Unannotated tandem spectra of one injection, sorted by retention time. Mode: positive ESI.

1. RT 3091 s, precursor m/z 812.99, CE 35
438.00:34 680.28:37 680.82:19 736.85:100 737.25:54 737.76:17 788.27:17 788.83:12 802.37:34 802.84:11

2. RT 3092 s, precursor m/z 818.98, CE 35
243.83:14 345.83:12 437.96:13 439.86:88 440.87:20 441.87:100 442.92:28 443.66:19 443.93:25 535.90:12

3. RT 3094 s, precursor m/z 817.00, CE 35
241.96:10 343.94:12 345.90:19 437.92:34 438.87:12 439.83:100 440.86:24 441.83:64 531.82:8 533.90:12

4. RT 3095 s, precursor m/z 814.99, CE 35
241.94:9 343.91:13 345.88:20 437.92:70 438.88:13 439.90:100 440.89:12 441.86:19 531.95:9 533.92:13

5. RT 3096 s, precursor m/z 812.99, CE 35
343.92:19 437.88:94 439.92:75 680.76:40 736.34:18 736.74:22 737.27:100 737.77:43 788.74:21 802.74:31

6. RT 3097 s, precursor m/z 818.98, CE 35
345.94:14 347.91:21 439.84:88 440.87:40 441.86:100 442.81:32 443.78:32 457.40:15 535.55:10 535.75:12

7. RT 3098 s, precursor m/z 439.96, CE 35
180.11:25 242.01:72 243.00:13 244.01:25 259.91:5 343.92:7 344.90:10 345.89:100 346.90:12 403.91:7

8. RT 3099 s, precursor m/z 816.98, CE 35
241.96:12 343.82:8 345.88:21 437.87:40 438.89:11 439.86:100 440.90:24 441.90:64 533.85:15 535.73:9

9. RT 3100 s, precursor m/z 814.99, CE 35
241.91:7 343.91:13 345.88:17 437.91:64 438.86:9 439.87:100 440.90:7 441.83:21 531.87:9 533.91:12

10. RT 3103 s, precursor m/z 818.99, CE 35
345.91:20 347.90:16 437.88:20 439.87:100 440.83:19 441.90:93 442.90:12 443.92:19 533.87:14 535.78:12

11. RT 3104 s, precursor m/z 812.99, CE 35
437.97:31 680.47:38 680.84:21 681.23:9 736.89:100 737.26:55 788.35:18 788.77:12 802.23:34 802.78:10

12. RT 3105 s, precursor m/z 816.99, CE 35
241.96:6 343.91:8 345.86:11 347.93:8 437.90:37 438.85:12 439.86:100 440.81:12 441.83:40 533.88:11

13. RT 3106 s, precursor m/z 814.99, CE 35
241.92:11 343.90:17 345.95:17 437.85:92 438.81:16 439.86:100 440.86:8 441.90:25 531.92:13 533.87:15

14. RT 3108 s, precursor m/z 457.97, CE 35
307.83:13 308.07:14 405.13:10 412.68:10 421.04:12 438.04:21 438.26:13 438.98:61 439.87:100 440.92:10

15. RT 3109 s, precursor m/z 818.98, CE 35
345.87:18 347.82:12 437.92:17 439.91:100 440.90:19 441.90:89 442.89:12 443.86:12 533.91:15 535.88:10

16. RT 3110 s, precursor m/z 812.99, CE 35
437.92:87 439.90:58 680.69:33 681.19:15 736.73:26 737.24:100 737.71:30 788.75:21 789.23:16 802.79:29

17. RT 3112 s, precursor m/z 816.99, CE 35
241.95:9 345.76:16 347.80:10 437.91:36 438.90:12 439.87:100 440.88:25 441.89:69 533.88:12 535.95:9

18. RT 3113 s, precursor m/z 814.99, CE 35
242.00:12 343.87:14 345.94:14 437.90:97 438.86:15 439.87:100 440.89:11 441.91:29 531.88:12 533.90:14

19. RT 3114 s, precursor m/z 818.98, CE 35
345.86:17 347.86:13 437.98:20 439.91:100 440.89:19 441.90:92 442.86:12 443.86:16 533.90:9 535.89:14

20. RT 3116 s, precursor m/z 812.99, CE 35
437.85:81 439.74:44 439.93:48 680.09:17 680.75:33 736.74:26 737.28:100 737.71:29 802.64:35 802.80:36

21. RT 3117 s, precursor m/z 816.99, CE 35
343.90:10 345.87:20 347.84:8 437.91:45 438.93:9 439.86:100 440.87:20 441.83:47 533.88:13 618.96:7

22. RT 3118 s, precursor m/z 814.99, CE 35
241.94:8 343.87:15 345.92:13 437.90:50 438.87:12 439.90:100 440.85:7 441.84:27 533.99:13 535.86:7

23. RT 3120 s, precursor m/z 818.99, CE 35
345.90:18 347.83:12 437.99:20 439.92:100 440.87:21 441.87:84 442.90:15 443.82:13 533.88:12 535.88:10

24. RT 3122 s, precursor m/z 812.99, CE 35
437.87:100 439.86:54 680.18:17 680.81:33 736.82:39 737.26:84 737.72:35 788.85:20 802.28:17 802.78:31

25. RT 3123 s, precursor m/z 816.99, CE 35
242.00:7 343.83:11 345.91:14 437.98:42 438.91:8 439.89:100 440.82:14 441.86:33 531.89:5 533.90:12

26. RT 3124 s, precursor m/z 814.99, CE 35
242.00:11 343.96:16 345.96:15 437.92:100 438.93:19 439.91:100 440.92:10 441.95:14 531.87:13 533.86:11

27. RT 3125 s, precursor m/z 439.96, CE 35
180.08:29 199.91:6 241.91:64 242.96:12 243.93:30 259.90:7 344.90:12 345.91:100 346.91:13 403.87:8

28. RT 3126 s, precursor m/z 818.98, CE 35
345.93:17 347.90:12 437.96:17 439.90:100 440.88:17 441.90:85 442.87:14 443.85:11 533.87:12 535.88:9

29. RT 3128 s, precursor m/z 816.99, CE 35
242.01:7 344.00:10 346.04:16 437.96:41 438.99:10 439.91:100 440.92:15 441.91:29 531.86:7 533.90:13

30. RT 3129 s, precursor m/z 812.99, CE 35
343.83:15 437.89:100 439.87:60 531.91:14 680.70:29 737.19:68 737.72:29 788.81:15 802.36:15 802.82:34

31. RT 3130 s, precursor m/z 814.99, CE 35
241.94:9 343.91:19 345.94:16 437.87:100 438.91:15 439.87:98 440.93:13 441.90:25 531.86:14 533.84:13

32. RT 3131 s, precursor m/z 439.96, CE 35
180.01:29 241.96:74 243.02:12 243.91:29 343.74:8 344.90:8 345.86:100 346.83:13 347.88:8 403.96:11

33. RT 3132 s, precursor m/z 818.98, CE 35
345.88:15 347.91:14 437.87:18 439.87:100 440.88:17 441.90:87 442.91:15 443.90:15 533.85:11 535.91:11

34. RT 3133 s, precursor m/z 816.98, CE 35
343.88:9 345.92:18 347.92:11 437.91:33 438.89:12 439.86:100 440.90:29 441.85:64 533.95:13 535.96:10

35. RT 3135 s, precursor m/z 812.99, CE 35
343.89:22 437.84:100 439.82:69 680.73:43 736.73:42 737.23:98 737.81:42 788.74:30 802.46:28 802.73:54

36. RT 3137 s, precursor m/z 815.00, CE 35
242.00:9 343.92:20 345.91:16 437.86:100 438.86:11 439.85:93 440.90:9 441.90:20 531.86:10 533.82:11

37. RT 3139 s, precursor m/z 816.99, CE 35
242.00:6 343.86:12 345.94:14 437.92:46 438.91:9 439.86:100 440.87:15 441.87:33 533.92:12 619.00:6

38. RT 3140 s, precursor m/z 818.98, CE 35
345.91:16 347.91:11 438.00:17 439.92:100 440.91:18 441.87:77 442.91:12 443.86:10 533.91:13 535.90:10

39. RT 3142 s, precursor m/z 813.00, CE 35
343.90:16 437.84:96 439.82:44 680.56:16 680.82:28 736.22:15 737.28:100 737.72:22 788.86:29 802.69:37

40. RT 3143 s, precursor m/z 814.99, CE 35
241.99:12 343.91:17 345.95:16 437.91:100 438.93:15 439.91:100 440.94:13 441.92:16 531.87:13 533.86:13

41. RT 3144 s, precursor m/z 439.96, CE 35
180.05:25 241.94:89 242.95:17 243.89:38 344.83:14 344.99:12 345.87:100 346.85:13 354.76:9 403.93:11

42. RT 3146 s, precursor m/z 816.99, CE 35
343.92:10 345.86:21 347.80:8 437.91:27 438.87:10 439.91:100 440.92:19 441.87:54 443.89:9 533.75:9

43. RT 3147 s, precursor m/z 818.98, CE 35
345.94:15 347.89:12 437.97:19 439.91:100 440.92:21 441.90:84 442.91:15 443.87:12 533.88:11 535.87:11

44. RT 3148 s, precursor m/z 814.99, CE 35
242.04:9 343.99:18 345.93:13 438.00:100 438.95:16 439.92:85 440.91:10 441.95:8 531.86:12 533.87:10

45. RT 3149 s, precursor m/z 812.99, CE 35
343.87:15 437.87:100 439.85:55 531.93:17 680.73:25 736.79:29 737.23:75 737.84:21 788.78:25 802.80:38

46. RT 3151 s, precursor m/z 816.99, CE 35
241.97:7 343.95:7 345.86:14 437.93:32 438.94:14 439.90:100 440.83:16 441.86:46 533.87:11 535.90:7

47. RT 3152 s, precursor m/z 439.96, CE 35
180.00:30 241.79:43 242.00:45 242.97:13 244.01:28 344.86:18 345.87:100 346.85:15 347.78:11 354.85:9

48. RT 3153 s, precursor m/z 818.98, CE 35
345.91:17 347.86:18 437.87:18 439.86:100 440.90:21 441.88:98 442.91:22 443.89:23 533.89:15 535.84:14

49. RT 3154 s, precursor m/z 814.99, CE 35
242.03:10 343.84:17 345.82:15 437.89:58 438.83:14 439.00:14 439.92:100 441.03:9 441.85:15 534.00:11

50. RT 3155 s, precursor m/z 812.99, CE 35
343.91:17 437.94:77 438.91:12 439.89:48 531.83:11 680.73:34 736.80:23 737.27:100 788.72:13 802.73:39

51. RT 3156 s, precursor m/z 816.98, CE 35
241.99:7 343.95:9 345.91:18 347.83:6 437.92:43 438.93:9 439.91:100 440.93:16 441.92:37 533.87:13

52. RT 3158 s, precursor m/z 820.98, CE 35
345.92:12 347.91:19 439.80:52 440.87:12 441.88:100 442.92:19 443.95:39 533.91:9 535.82:15 537.82:8

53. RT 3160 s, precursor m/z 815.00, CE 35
241.95:13 343.88:19 345.92:14 437.87:94 438.80:14 438.99:14 439.87:100 441.88:17 531.87:11 533.90:13

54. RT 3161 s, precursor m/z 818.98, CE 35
243.98:10 345.88:21 347.86:21 437.87:18 439.87:73 440.98:28 441.91:100 442.86:28 443.91:36 535.83:16

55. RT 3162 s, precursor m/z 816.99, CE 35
242.00:6 343.89:10 345.87:15 347.85:5 437.93:43 438.91:9 439.91:100 440.89:14 441.87:41 533.94:11

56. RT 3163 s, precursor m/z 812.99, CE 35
343.86:18 437.91:100 439.87:59 680.79:35 736.79:23 737.26:82 737.72:34 788.66:18 788.81:19 802.82:54

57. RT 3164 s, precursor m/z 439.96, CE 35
180.00:29 199.93:7 241.99:75 242.96:16 243.96:32 344.85:11 345.86:100 346.91:12 354.75:7 403.94:12

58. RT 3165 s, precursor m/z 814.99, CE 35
241.99:13 343.73:14 343.90:14 345.81:15 437.91:77 438.89:15 439.84:100 440.76:10 441.86:27 533.85:17

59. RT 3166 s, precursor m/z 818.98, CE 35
346.04:10 347.87:26 437.87:11 439.85:62 440.87:27 441.93:100 442.87:28 443.88:37 457.54:10 535.75:12

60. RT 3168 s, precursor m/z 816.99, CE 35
241.99:7 344.00:9 346.01:14 437.96:40 439.00:7 439.92:100 440.91:15 441.92:30 531.92:6 533.95:13

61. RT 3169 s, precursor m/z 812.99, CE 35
437.90:97 439.84:58 680.24:17 680.80:30 681.36:17 736.71:28 737.28:100 737.75:29 788.80:27 802.80:35

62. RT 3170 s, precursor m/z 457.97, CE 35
220.01:7 308.02:10 399.78:8 421.10:10 437.88:7 438.18:11 438.97:36 439.83:100 441.21:7 449.19:13

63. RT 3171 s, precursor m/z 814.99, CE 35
241.96:10 343.86:15 345.86:16 437.92:79 438.87:12 439.86:100 440.79:10 441.83:26 531.95:13 533.90:12

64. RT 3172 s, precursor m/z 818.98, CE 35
345.89:17 347.88:23 439.91:74 440.87:24 441.91:100 442.96:30 443.83:22 534.00:11 535.77:11 618.91:9

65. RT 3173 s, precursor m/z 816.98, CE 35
343.87:9 345.82:16 347.85:7 437.91:33 438.91:11 439.92:100 440.89:16 441.91:44 533.82:12 535.89:7

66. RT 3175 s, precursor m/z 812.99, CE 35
343.83:22 437.87:100 439.85:59 680.32:22 680.79:33 681.16:16 736.74:20 737.19:78 737.74:30 802.74:35

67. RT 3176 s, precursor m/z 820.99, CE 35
243.96:8 345.92:12 347.92:18 439.87:45 440.91:12 441.90:100 442.91:18 443.91:37 533.91:9 535.87:15

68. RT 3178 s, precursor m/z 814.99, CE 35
241.98:9 343.93:11 345.91:14 437.96:78 438.92:12 439.90:100 441.86:23 531.74:9 531.95:12 533.92:9

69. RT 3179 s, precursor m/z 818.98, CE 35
345.92:19 347.86:16 437.81:14 439.87:100 440.91:21 441.92:100 442.93:15 443.90:19 533.86:14 535.79:13

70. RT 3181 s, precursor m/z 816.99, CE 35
241.96:9 345.87:21 347.85:11 437.90:23 438.91:12 439.82:100 440.78:28 441.80:59 443.91:10 533.89:11

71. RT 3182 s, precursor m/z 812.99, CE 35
343.87:16 437.92:100 439.92:63 680.23:18 680.74:40 736.69:35 737.29:98 737.73:37 788.78:28 802.81:44

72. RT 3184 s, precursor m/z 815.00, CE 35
242.04:9 343.87:16 345.86:13 437.91:89 438.89:14 439.87:100 440.85:13 441.86:22 531.91:12 533.91:14

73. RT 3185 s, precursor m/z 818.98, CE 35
345.93:18 347.90:15 437.93:20 439.92:100 440.92:19 441.90:96 442.90:14 443.91:16 533.86:13 535.87:11

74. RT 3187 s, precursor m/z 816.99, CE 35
241.99:8 343.93:11 345.92:19 437.91:47 438.91:8 439.88:100 440.88:15 441.88:34 533.86:14 618.92:7

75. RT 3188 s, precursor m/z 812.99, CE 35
343.86:22 437.95:100 438.88:13 439.91:49 680.81:26 736.73:24 737.23:80 737.76:27 788.82:18 802.76:42

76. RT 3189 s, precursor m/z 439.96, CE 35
180.08:27 199.95:6 241.99:59 243.00:12 244.00:25 343.95:6 344.91:13 345.90:100 346.89:11 403.91:9

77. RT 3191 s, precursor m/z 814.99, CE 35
242.01:8 343.91:15 345.90:11 437.92:100 438.89:15 439.87:79 440.87:9 441.90:8 531.89:11 533.87:10

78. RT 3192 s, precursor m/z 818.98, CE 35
345.90:12 347.84:14 437.93:18 439.91:100 440.91:19 441.83:82 442.90:14 443.85:14 533.91:14 535.88:10

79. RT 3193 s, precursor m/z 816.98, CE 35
343.77:11 345.71:24 345.91:25 437.85:26 438.92:20 439.82:100 440.87:26 441.87:79 533.87:19 535.83:10

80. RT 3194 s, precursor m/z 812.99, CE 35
438.03:26 680.36:37 680.81:17 722.81:11 736.30:11 736.93:100 737.31:52 737.79:14 788.41:17 802.24:37

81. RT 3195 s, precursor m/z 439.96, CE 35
180.13:28 241.96:59 243.00:12 244.00:27 343.98:8 344.92:11 345.91:100 346.86:9 354.87:6 403.83:9

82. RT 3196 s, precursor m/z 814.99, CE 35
343.89:14 345.85:16 437.92:76 438.87:18 439.89:100 440.90:8 441.83:20 531.89:11 533.84:8 619.02:8

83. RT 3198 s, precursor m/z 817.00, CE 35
242.01:7 343.92:11 345.96:15 437.96:47 439.03:9 439.95:100 440.95:16 441.92:29 531.87:6 533.87:12

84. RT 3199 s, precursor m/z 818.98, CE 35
345.91:19 347.87:13 437.95:19 439.95:100 440.91:18 441.83:89 442.89:13 443.86:14 533.95:12 535.92:10

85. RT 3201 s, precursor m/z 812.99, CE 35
343.80:12 437.93:100 439.83:59 531.89:16 680.28:12 680.70:25 737.19:70 737.75:29 788.77:16 802.78:27

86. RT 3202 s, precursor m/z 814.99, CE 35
241.96:11 343.96:18 345.95:16 437.92:100 438.92:15 439.90:97 440.86:8 441.85:12 531.93:11 533.91:12

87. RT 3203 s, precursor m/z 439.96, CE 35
180.04:24 242.01:60 243.00:13 243.98:26 259.83:5 343.91:7 344.86:9 345.82:100 346.85:9 403.92:8

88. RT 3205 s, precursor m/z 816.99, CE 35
343.86:9 345.78:13 347.81:11 437.82:25 438.86:13 439.90:100 440.92:28 441.90:58 443.79:9 533.84:14

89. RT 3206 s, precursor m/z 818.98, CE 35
345.83:17 346.03:16 347.87:20 438.01:20 439.92:80 440.89:28 441.84:100 442.89:22 443.86:25 535.92:18

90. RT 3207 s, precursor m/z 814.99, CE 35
343.68:11 343.89:11 345.95:9 346.14:8 437.85:71 438.82:27 439.81:100 441.81:19 533.72:21 534.97:9

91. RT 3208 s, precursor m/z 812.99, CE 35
343.92:18 437.88:100 439.87:55 680.51:24 680.85:25 736.33:22 736.73:20 737.24:99 737.68:26 802.76:30

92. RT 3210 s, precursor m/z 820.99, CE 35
345.87:10 347.92:16 439.82:56 440.90:9 441.86:100 442.88:17 443.90:40 533.92:8 535.89:12 620.96:7

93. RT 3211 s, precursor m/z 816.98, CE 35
241.96:8 343.80:10 345.94:18 437.86:43 438.89:9 439.87:100 440.87:18 441.90:44 533.87:16 535.93:7

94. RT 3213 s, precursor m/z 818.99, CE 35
345.96:16 347.92:13 437.97:18 439.96:100 440.91:21 441.91:83 442.88:14 443.89:12 533.90:13 535.86:10

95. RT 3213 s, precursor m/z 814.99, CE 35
241.89:8 343.87:16 345.90:22 437.87:71 438.85:17 439.88:100 440.87:10 441.90:23 531.91:9 533.87:13

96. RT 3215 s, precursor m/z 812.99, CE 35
343.87:15 437.96:100 439.83:64 531.92:12 680.30:12 680.71:24 737.19:73 737.78:25 788.80:18 802.78:33

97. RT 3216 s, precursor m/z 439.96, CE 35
180.08:25 241.92:62 243.01:12 243.99:28 343.91:7 344.92:10 345.90:100 346.86:10 354.85:6 403.90:8

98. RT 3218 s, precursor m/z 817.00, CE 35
241.99:7 343.91:11 345.98:17 437.92:45 438.98:7 439.91:100 440.91:15 441.92:37 533.87:12 619.00:6

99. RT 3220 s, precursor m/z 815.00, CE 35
242.00:7 343.92:17 345.99:11 437.90:100 438.87:14 439.86:72 440.88:9 441.92:7 531.87:13 533.86:11

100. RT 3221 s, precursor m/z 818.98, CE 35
345.87:21 347.90:17 437.91:16 439.82:94 440.84:23 441.85:100 442.89:21 443.87:25 533.92:14 535.91:8

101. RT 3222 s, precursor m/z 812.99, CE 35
437.90:100 439.90:58 680.25:16 680.70:35 736.25:14 736.66:22 737.27:97 737.72:31 788.80:16 802.80:34

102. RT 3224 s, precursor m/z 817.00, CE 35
241.99:6 343.95:9 345.92:14 347.87:5 437.96:41 438.99:9 439.91:100 440.92:15 441.90:30 533.86:12

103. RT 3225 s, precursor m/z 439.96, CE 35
180.07:32 241.95:65 242.95:11 243.97:44 344.93:12 345.86:100 346.80:15 347.91:9 354.85:9 403.83:12

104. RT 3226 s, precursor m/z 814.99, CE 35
241.96:10 343.86:13 345.93:18 437.95:69 438.93:15 439.91:100 440.83:8 441.90:25 531.87:11 533.98:11

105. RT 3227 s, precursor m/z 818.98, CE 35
345.92:17 347.91:18 439.87:75 440.91:23 441.91:100 442.80:16 442.99:17 443.90:19 533.95:11 535.76:13

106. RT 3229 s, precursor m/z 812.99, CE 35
343.88:15 437.91:100 439.87:50 531.79:11 680.85:27 681.20:12 737.22:73 737.67:31 788.82:19 802.77:33

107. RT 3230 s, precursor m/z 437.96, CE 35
180.04:31 199.95:8 241.91:81 242.97:9 259.89:9 340.02:4 343.86:100 344.87:10 352.87:6 401.91:11

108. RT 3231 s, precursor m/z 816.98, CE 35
343.92:10 345.83:16 345.99:15 347.90:7 437.92:42 438.92:9 439.91:100 440.90:18 441.90:40 533.89:13

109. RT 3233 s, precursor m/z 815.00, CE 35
241.91:13 343.82:11 345.90:19 437.90:68 438.92:14 439.87:100 441.86:31 531.90:10 533.91:9 616.93:12

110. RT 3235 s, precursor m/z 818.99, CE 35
345.91:13 347.95:15 437.86:16 439.85:81 440.81:18 441.91:100 442.95:13 443.95:19 533.82:13 535.78:12

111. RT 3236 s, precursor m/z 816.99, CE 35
343.95:11 345.89:15 347.84:10 437.88:34 438.87:9 439.87:100 440.89:25 441.90:68 533.87:17 535.87:9

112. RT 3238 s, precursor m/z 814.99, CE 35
241.91:11 343.90:18 345.94:23 437.91:71 438.93:13 439.88:100 440.91:14 441.91:30 531.88:9 533.87:19

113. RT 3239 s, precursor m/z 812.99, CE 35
438.00:38 680.25:33 680.78:19 736.89:100 737.25:54 788.26:16 788.86:12 801.88:10 802.28:32 802.82:11

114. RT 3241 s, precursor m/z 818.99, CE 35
345.89:11 347.95:18 437.90:15 439.88:71 440.81:25 441.83:100 442.82:17 443.82:23 533.90:11 535.88:17

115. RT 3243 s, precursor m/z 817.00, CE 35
241.93:8 343.95:9 345.96:16 437.92:46 439.00:10 439.92:100 440.95:15 441.92:38 533.90:13 618.98:6

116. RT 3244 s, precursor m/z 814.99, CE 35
241.95:11 345.92:18 437.87:77 438.76:13 439.79:100 440.96:12 441.65:15 441.91:24 531.90:12 533.88:15

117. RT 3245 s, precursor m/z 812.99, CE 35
437.87:100 439.92:63 680.56:19 680.81:29 681.24:21 736.86:24 737.23:78 737.82:26 788.77:19 802.82:38

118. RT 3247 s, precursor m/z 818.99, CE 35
345.94:16 347.92:12 438.00:20 439.91:100 440.86:16 441.90:85 442.84:13 443.89:10 533.91:12 535.92:11

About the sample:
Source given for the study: Lotus japonicus
Acquired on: LTQ-FT (Thermo Fisher Scientific)
Sample: organism: Lotus japonicus; ecotype: MG-20; tissue: stem
Project: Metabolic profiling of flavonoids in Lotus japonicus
